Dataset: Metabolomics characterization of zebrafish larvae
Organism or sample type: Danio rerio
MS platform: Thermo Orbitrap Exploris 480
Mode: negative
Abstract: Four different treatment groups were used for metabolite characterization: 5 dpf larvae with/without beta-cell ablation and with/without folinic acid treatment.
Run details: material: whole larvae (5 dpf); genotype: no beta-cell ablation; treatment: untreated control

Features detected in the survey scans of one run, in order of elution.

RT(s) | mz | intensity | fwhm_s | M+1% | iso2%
181 | 270.008 | 6.4e4 | 18 | - | -
182 | 100.934 | 1.1e5 | 34 | - | -
182 | 371.044 | 6.5e4 | 23 | - | -
183 | 224.060 | 1.6e5 | 13 | - | -
183 | 248.005 | 8.8e4 | 33 | - | -
183 | 178.061 | 7.0e4 | 10 | - | -
184 | 861.549 | 2.9e5 | 23 | - | -
184 | 94.981 | 2.5e5 | 3 | - | -
184 | 238.870 | 5.7e4 | 25 | - | -
184 | 87.009 | 4.1e5 | 7 | - | -
184 | 273.128 | 3.5e5 | 21 | 14 | -
184 | 284.934 | 1.1e5 | 14 | - | -
184 | 228.018 | 8.7e4 | 17 | - | -
185 | 277.156 | 2.5e5 | 6 | 16 | -
185 | 117.046 | 2.4e5 | 34 | - | -
185 | 286.003 | 7.1e4 | 18 | - | -
186 | 141.020 | 3.5e5 | 15 | - | -
186 | 298.042 | 8.8e4 | 16 | - | -
186 | 229.029 | 6.6e4 | 9 | - | -
186 | 236.953 | 8.3e4 | 14 | - | -
186 | 302.945 | 6.1e4 | 20 | - | -
186 | 202.091 | 5.7e4 | 6 | - | -
187 | 88.004 | 3.9e5 | 14 | - | -
187 | 888.566 | 8.5e4 | 19 | - | -
187 | 240.871 | 8.2e4 | 26 | - | -
187 | 403.070 | 5.8e4 | 32 | - | -
188 | 117.056 | 3.6e5 | 10 | - | -
188 | 308.062 | 7.9e4 | 25 | - | -
189 | 87.009 | 4.3e5 | 6 | - | -
189 | 280.031 | 1.5e5 | 32 | - | -
189 | 313.079 | 1.0e5 | 17 | 30 | -
189 | 201.088 | 5.1e4 | 27 | - | -
189 | 109.986 | 1.1e5 | 38 | - | -
189 | 371.026 | 5.7e4 | 21 | - | -
190 | 164.035 | 1.2e5 | 24 | - | -
191 | 305.052 | 5.4e4 | 28 | - | -
192 | 274.039 | 1.5e5 | 19 | - | -
193 | 189.004 | 1.8e5 | 17 | - | -
193 | 268.946 | 5.3e4 | 9 | - | -
194 | 284.992 | 3.8e5 | 17 | - | -
194 | 172.958 | 2.6e5 | 8 | - | -
194 | 232.925 | 9.5e4 | 8 | - | -
195 | 151.040 | 1.3e5 | 38 | - | -
195 | 314.027 | 5.2e4 | 17 | - | -
195 | 96.977 | 2.3e5 | 19 | - | -
195 | 165.023 | 1.2e5 | 34 | - | -
195 | 144.923 | 8.4e4 | 32 | - | -
196 | 87.009 | 3.9e5 | 4 | - | -
196 | 99.009 | 1.9e5 | 17 | - | -
196 | 422.113 | 7.3e4 | 11 | - | -
196 | 195.906 | 5.3e4 | 17 | - | -
197 | 117.056 | 4.6e5 | 3 | - | -
197 | 862.558 | 2.9e5 | 30 | - | -
197 | 190.055 | 2.2e5 | 34 | - | -
197 | 212.951 | 1.2e5 | 12 | - | -
197 | 179.038 | 1.1e5 | 34 | - | -
197 | 296.992 | 9.2e4 | 19 | - | -
197 | 160.935 | 8.9e4 | 31 | - | -
197 | 329.019 | 6.5e4 | 14 | - | -
197 | 173.082 | 6.1e4 | 34 | - | -
198 | 313.024 | 4.9e5 | 17 | - | -
198 | 194.906 | 4.1e5 | 17 | - | -
198 | 315.003 | 2.1e5 | 19 | 12 | -
198 | 228.945 | 1.0e5 | 18 | - | -
198 | 155.874 | 5.7e4 | 40 | - | -
200 | 141.019 | 3.7e5 | 13 | - | -
200 | 122.976 | 5.4e4 | 39 | - | -
200 | 162.968 | 5.1e4 | 17 | - | -
200 | 79.030 | 3.3e5 | 9 | - | -
200 | 132.047 | 2.1e5 | 19 | - | -
202 | 104.025 | 2.4e5 | 21 | - | -
202 | 317.019 | 9.9e4 | 15 | - | -
202 | 117.056 | 5.5e5 | 8 | - | -
202 | 320.956 | 1.0e5 | 16 | - | -
202 | 166.014 | 5.6e4 | 17 | - | -
203 | 863.564 | 1.9e5 | 34 | - | -
203 | 105.038 | 7.0e4 | 33 | - | -
203 | 202.091 | 5.5e4 | 10 | - | -
204 | 168.999 | 5.1e4 | 19 | - | -
205 | 311.296 | 2.0e5 | 12 | 21 | -
205 | 106.041 | 1.9e5 | 32 | - | -
205 | 348.076 | 1.7e5 | 24 | 20 | -
205 | 775.550 | 1.6e5 | 23 | 38 | -
205 | 436.092 | 1.4e5 | 21 | 25 | -
205 | 352.013 | 8.2e4 | 10 | - | -
205 | 282.252 | 7.5e4 | 28 | - | -
205 | 790.551 | 6.3e4 | 20 | - | -
206 | 85.030 | 4.2e5 | 13 | - | -
206 | 321.083 | 7.0e4 | 22 | - | -
206 | 260.041 | 7.8e4 | 28 | - | -
208 | 88.004 | 4.4e5 | 20 | - | -
208 | 612.330 | 2.7e5 | 12 | 33 | -
209 | 788.545 | 4.5e5 | 22 | - | -
209 | 609.331 | 4.4e5 | 16 | - | -
209 | 566.346 | 1.7e5 | 12 | 28 | -
209 | 626.346 | 1.5e5 | 15 | 50 | -
209 | 197.032 | 1.1e5 | 20 | - | -
209 | 337.311 | 6.7e4 | 10 | - | -
210 | 155.866 | 1.1e5 | 14 | - | -
210 | 611.344 | 6.9e4 | 14 | - | -
